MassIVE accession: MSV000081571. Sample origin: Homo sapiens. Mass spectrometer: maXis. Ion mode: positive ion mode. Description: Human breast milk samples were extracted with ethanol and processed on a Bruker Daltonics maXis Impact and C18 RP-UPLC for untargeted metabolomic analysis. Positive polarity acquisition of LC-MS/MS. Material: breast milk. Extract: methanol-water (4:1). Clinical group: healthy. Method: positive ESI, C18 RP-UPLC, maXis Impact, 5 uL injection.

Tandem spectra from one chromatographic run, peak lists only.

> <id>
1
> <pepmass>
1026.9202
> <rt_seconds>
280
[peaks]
226.1173:100 268.1655:49 566.3289:39 169.0972:35 826.4897:34
801.4731:33 211.1440:32 713.4047:32 410.2383:30 584.8050:28
801.9734:27 367.2331:25 751.9382:24 752.4407:24 453.2441:23
323.1717:23 702.3982:23 354.1756:22 197.1293:22 567.3338:21
169.1335:21 584.3062:21

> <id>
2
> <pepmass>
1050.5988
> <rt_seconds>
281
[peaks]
226.1193:100 410.2392:63 453.2423:59 367.2328:50 169.0965:48
566.3271:43 183.1482:42 268.1674:42 473.2374:42 211.1461:40
340.1629:37 578.3118:30 245.1313:29 136.0745:26 198.1240:24
318.1466:23 341.1794:23 169.1336:22 261.1269:22 862.4835:21
339.2370:20 480.3163:20

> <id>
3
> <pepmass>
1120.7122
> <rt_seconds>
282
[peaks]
226.1193:100 211.1418:54 410.2387:50 340.1595:43 318.1449:40
183.1492:37 344.1933:34 367.2313:33 268.1649:30 473.2417:30
282.1807:28 1037.5487:26 341.1799:25 566.3248:25 169.0963:25
198.1252:23 480.3151:23 261.1224:23 578.3054:23 436.2556:22
324.2233:22 474.2431:22

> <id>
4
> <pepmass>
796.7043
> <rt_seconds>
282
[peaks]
226.1183:100 183.1485:50 211.1434:40 245.1276:36 129.1013:33
217.1352:33 227.1170:28 110.0699:26 739.4662:26 115.0878:23
136.0782:22 226.1539:22 340.1754:21 198.1268:18 550.3070:18
473.2353:18 116.0743:18 233.1277:17 367.2302:17 578.3000:16
199.1082:16 268.1650:15

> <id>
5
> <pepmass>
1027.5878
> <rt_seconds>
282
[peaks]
345.1770:100 226.1185:66 211.1431:31 227.1247:27 354.1754:26
183.1486:21 169.1329:21 780.4341:21 408.2592:18 169.0960:18
198.1253:17 244.1652:16 346.1779:15 453.2391:15 566.3217:14
683.3701:14 436.2480:13 197.1281:13 826.4883:13 858.5165:12
199.1446:12 567.3289:12

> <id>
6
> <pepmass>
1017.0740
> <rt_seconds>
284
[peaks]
169.1335:100 197.1294:70 325.1859:65 396.2226:55 622.3924:42
862.4794:33 592.3470:32 572.3243:32 705.4302:30 509.3052:28
211.1428:27 226.1198:27 280.1641:26 448.2287:24 183.1483:22
818.5172:20 470.2699:19 729.4089:17 740.3781:17 426.2390:17
666.3525:16 230.1132:15

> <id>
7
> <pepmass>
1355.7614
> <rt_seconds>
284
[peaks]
169.1350:100 592.3450:79 396.2237:74 197.1279:71 325.1884:60
1143.6440:41 705.4261:39 784.9426:38 268.1607:28 509.3073:28
138.0576:27 593.3510:26 1144.6476:25 426.2297:24 622.3911:24
211.1447:23 448.2329:22 578.2949:21 706.4373:21 510.3144:21
818.5020:20 1290.0989:19

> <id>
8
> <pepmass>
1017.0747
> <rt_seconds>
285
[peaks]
169.1328:100 197.1271:74 396.2239:54 325.1882:49 572.3297:35
211.1453:33 509.3081:32 426.2372:29 183.1500:28 622.3919:27
862.4774:27 592.3459:26 280.1654:23 572.8333:22 226.1202:21
729.4012:21 282.1787:20 205.1170:18 705.4280:17 785.4424:16
136.0742:15 735.4728:15

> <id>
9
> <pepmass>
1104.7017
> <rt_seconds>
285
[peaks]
226.1189:100 1072.0598:58 211.1435:48 268.1656:44 183.1483:39
566.3323:38 1071.5675:35 453.2436:32 410.2408:32 169.0959:30
974.0030:27 367.2322:27 318.1439:26 198.1237:25 340.1609:25
473.2390:25 1072.5543:23 889.5449:23 578.3025:23 465.2127:22
217.1323:21 261.1235:21

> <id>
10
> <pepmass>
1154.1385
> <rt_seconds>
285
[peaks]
410.2384:100 183.1488:98 268.1652:78 367.2317:74 226.1168:73
211.1427:71 566.3273:64 340.1650:62 169.0968:58 480.3184:55
1071.5601:54 1072.0685:51 439.2571:49 453.2405:44 282.1831:40
776.4628:40 578.3395:39 1016.5502:37 676.4415:36 1072.5586:35
217.1322:34 578.2929:34

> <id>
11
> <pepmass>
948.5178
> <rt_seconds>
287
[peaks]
268.1288:100 286.1385:86 948.5125:61 399.2214:57 381.2108:57
371.2259:41 211.1457:38 226.1171:34 185.0916:33 183.1489:31
326.2048:28 245.1265:26 507.2268:26 363.2034:22 269.1320:22
287.1420:19 217.1330:17 157.0972:16 400.2236:16 372.2329:15
226.1540:14 353.2197:13

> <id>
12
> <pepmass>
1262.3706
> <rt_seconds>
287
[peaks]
226.1189:100 268.1666:77 1072.0615:65 410.2416:54 1072.5659:51
367.2329:49 211.1441:47 245.1253:45 183.1483:44 473.2386:44
318.1445:42 340.1576:41 1071.5542:40 578.2957:34 169.0978:31
566.3303:30 974.0044:30 480.3190:30 973.5026:28 453.2455:27
677.3964:25 889.5469:25

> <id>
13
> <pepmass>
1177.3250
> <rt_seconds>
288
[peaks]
226.1180:100 410.2375:58 1072.0566:58 211.1415:49 453.2436:43
183.1493:42 268.1657:41 1071.5676:39 473.2373:39 1072.5598:38
465.2112:29 367.2324:29 566.3289:29 578.2961:28 318.1403:27
436.2545:27 974.0006:26 973.4990:26 480.3156:25 437.2166:23
340.1642:22 324.2275:21

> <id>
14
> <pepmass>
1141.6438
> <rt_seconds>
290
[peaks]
226.1182:100 527.3176:52 1141.6395:41 211.1422:40 354.1792:35
227.1005:29 453.2434:23 509.3076:21 567.3510:20 1103.6237:19
183.1481:19 226.1540:18 507.2202:18 624.3749:17 511.2880:17
1051.6135:17 777.4804:16 452.2803:16 436.2559:16 323.1726:16
327.1659:15 198.1252:15

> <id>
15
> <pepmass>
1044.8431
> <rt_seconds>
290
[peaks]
226.1192:100 211.1443:54 227.1069:45 116.0684:38 110.0711:30
1044.8492:27 640.3611:25 268.1653:24 183.1487:24 340.1625:24
213.1234:21 507.2235:21 753.4363:20 1016.3219:20 244.1264:19
881.5396:19 893.4910:19 662.4197:18 233.1237:18 340.2043:18
527.3190:18 1016.5815:17

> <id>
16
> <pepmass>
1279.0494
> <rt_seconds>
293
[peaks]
410.2393:100 226.1178:71 411.2495:56 211.1443:54 268.1653:52
367.2337:48 244.1610:47 183.1494:44 1016.5468:42 169.0954:40
439.2586:39 677.3979:37 345.1743:29 1167.6073:29 1168.6104:29
566.3349:29 340.1587:28 776.4651:28 578.3109:26 480.3190:26
584.3047:24 1017.5461:23

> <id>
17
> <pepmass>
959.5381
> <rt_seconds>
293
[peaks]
226.1191:100 183.1489:48 410.2426:45 211.1422:36 268.1642:32
942.4882:29 244.1315:25 776.4662:25 584.8070:25 453.2493:24
584.3043:24 943.4948:24 323.1712:22 340.1604:21 340.1844:21
677.3989:21 452.2174:21 244.1656:20 229.1197:19 437.2196:19
219.1482:19 201.1257:19

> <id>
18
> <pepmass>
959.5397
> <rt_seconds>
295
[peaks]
226.1196:100 345.1765:72 183.1484:37 244.1274:33 211.1427:27
436.2514:27 198.1212:26 527.3203:16 339.2014:15 227.1170:14
410.2349:13 323.1701:13 780.4160:13 115.0878:12 354.1751:12
555.3088:11 226.1528:11 346.1775:10 598.3041:10 147.0768:9
388.1621:9 282.1812:8

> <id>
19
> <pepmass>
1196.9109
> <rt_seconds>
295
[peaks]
345.1764:100 226.1178:44 436.2533:22 780.4262:21 555.3122:14
346.1778:14 781.4299:10 327.1657:9 198.1223:8 183.1481:7
527.3164:7 227.1205:6 556.3130:6 323.1726:5 328.1596:4
408.2588:4 437.2594:4 231.0937:4 211.1431:4 1033.5343:3
598.2940:3 1034.5344:3

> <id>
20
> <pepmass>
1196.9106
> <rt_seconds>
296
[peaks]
345.1759:100 226.1176:58 436.2525:26 780.4221:21 346.1779:16
555.3129:15 781.4270:11 198.1236:10 327.1657:10 227.1198:10
437.2579:8 183.1485:7 211.1442:7 323.1703:7 408.2610:7
527.3197:7 598.3040:6 328.1538:6 470.2409:6 556.3124:5
509.3044:5 312.1894:5

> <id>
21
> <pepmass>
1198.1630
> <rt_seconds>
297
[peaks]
345.1760:100 226.1177:70 436.2549:26 780.4260:21 555.3114:18
346.1772:17 183.1493:12 211.1462:12 687.3821:12 527.3180:12
227.1205:11 598.2988:11 323.1723:10 198.1244:10 437.2568:9
327.1652:8 687.8788:8 245.1290:7 781.4307:7 408.2626:7
309.1539:6 339.2021:6

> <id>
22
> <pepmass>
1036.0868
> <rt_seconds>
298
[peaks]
226.1177:100 341.1805:56 211.1425:35 436.2557:24 323.1707:23
183.1483:22 198.1242:19 624.3723:19 511.2854:18 905.4896:16
598.2991:15 244.1305:13 342.1828:12 327.1616:12 470.2408:11
946.5239:11 906.4861:11 478.2880:11 408.2614:11 565.3084:11
437.2596:10 227.1202:10

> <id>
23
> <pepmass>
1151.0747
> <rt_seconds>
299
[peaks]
226.1169:100 436.2539:58 183.1493:48 211.1430:40 323.1723:34
511.2884:29 598.3036:28 660.3472:28 327.1671:23 1059.6110:21
408.2600:19 226.1528:19 527.3192:18 624.3690:17 997.2332:17
946.5379:16 309.1556:15 996.9042:15 227.1190:14 354.1814:14
198.1221:14 437.2582:13

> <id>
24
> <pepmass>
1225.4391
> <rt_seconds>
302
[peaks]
226.1180:100 436.2528:69 458.2603:53 183.1505:34 211.1439:31
511.2863:28 527.3177:26 323.1694:25 327.1638:23 624.3719:21
437.2534:20 198.1230:20 598.2977:19 360.1953:19 244.1303:19
459.2639:18 339.2022:16 509.3076:15 507.2206:15 245.1294:15
1223.3484:15 1222.6615:15

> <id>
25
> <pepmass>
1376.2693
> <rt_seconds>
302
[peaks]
438.2335:100 226.1191:58 341.1790:49 436.2509:40 439.2396:33
211.1440:30 323.1715:24 511.2865:21 309.1544:21 244.1285:19
183.1482:18 198.1236:17 624.3685:16 527.3206:13 227.1208:12
245.1308:10 437.2582:10 440.2546:10 286.1406:10 509.3008:10
410.2423:9 343.1889:9

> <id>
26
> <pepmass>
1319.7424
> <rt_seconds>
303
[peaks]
244.1283:100 504.2444:73 213.1228:52 226.1177:49 436.2536:41
624.3699:21 511.2845:19 505.2448:17 245.1308:17 527.3160:16
323.1704:15 211.1449:14 183.1506:13 327.1674:11 354.1758:11
1059.6211:11 1060.6072:11 625.3742:10 440.2513:10 453.2451:10
437.2568:10 598.2995:10

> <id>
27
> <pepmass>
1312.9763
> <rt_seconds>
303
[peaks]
244.1293:100 504.2436:63 226.1166:60 436.2557:41 183.1481:33
410.2404:30 340.1595:24 453.2451:23 211.1434:22 505.2485:21
511.2861:20 566.3265:20 552.3113:20 624.3749:19 354.1750:19
268.1645:17 408.2556:17 198.1229:16 323.1710:16 339.2005:16
245.1287:15 527.3163:14

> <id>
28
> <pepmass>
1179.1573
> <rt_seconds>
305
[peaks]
226.1179:100 341.1818:69 436.2532:33 211.1435:21 183.1476:16
1059.6111:16 905.4888:14 323.1724:13 624.3677:13 198.1245:13
906.4980:11 342.1830:11 470.2417:11 511.2857:10 244.1281:9
227.1184:9 309.1559:9 440.2468:9 408.2578:9 1060.6127:9
887.4723:8 437.2587:8

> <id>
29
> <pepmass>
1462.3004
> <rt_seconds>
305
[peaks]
226.1176:100 453.2451:53 410.2351:51 824.4672:50 436.2532:50
244.1300:35 437.2617:33 566.3326:33 183.1491:32 340.1600:31
987.5107:30 367.2314:27 211.1405:27 511.2739:25 988.5299:25
549.3303:24 501.2462:23 1408.0985:23 624.3760:22 825.4712:21
473.2447:21 711.3740:21

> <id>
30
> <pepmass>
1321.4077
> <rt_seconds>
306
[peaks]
226.1187:100 244.1278:60 436.2543:58 213.1225:46 511.2905:33
504.2462:32 183.1466:30 624.3688:30 268.1295:30 327.1653:27
323.1700:25 381.2106:25 697.3699:24 286.1392:23 309.1542:22
598.3022:21 399.2224:20 1060.6162:20 211.1428:19 245.1285:18
625.3746:16 453.2423:15
